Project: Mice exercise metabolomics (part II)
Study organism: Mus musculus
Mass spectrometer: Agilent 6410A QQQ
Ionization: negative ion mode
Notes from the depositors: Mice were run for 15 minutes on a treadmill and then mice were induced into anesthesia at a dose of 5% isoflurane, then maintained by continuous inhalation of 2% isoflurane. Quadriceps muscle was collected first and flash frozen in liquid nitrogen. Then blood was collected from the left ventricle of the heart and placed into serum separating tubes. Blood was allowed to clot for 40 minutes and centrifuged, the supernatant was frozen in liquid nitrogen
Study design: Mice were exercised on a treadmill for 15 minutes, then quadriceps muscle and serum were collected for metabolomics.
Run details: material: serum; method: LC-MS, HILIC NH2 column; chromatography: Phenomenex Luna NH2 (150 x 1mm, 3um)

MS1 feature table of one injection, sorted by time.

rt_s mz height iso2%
1560 366.891 1.4e3 -
1560 198.959 1.4e3 -
1560 194.911 1.0e3 -
1560 430.838 7.2e2 -
1560 390.883 7.1e2 -
1561 329.927 1.3e3 -
1561 196.911 1.1e3 -
1562 157.130 1.6e3 -
1562 350.863 7.7e2 -
1562 186.981 7.5e2 -
1562 500.842 7.1e2 -
1563 332.921 1.6e3 -
1564 174.963 2.1e3 -
1564 260.925 1.5e3 -
1564 155.951 1.4e3 -
1564 116.967 9.9e2 -
1564 442.876 9.0e2 -
1564 193.060 8.9e2 -
1564 365.894 6.9e2 -
1564 209.069 6.8e2 -
1565 249.040 1.8e3 -
1565 116.964 9.2e2 -
1566 195.818 1.3e3 -
1566 290.912 8.4e2 -
1566 441.876 7.4e2 -
1567 339.037 6.8e2 -
1568 414.878 1.3e3 -
1569 209.937 1.8e3 -
1569 276.936 1.6e3 -
1569 439.880 1.1e3 -
1570 119.036 2.2e3 -
1570 160.845 1.5e3 -
1570 274.882 1.2e3 -
1570 59.017 7.7e2 -
1571 338.903 1.9e3 -
1571 249.045 1.9e3 -
1571 398.871 1.2e3 -
1571 219.849 9.4e2 -
1572 294.893 7.7e2 -
1573 456.834 8.1e2 -
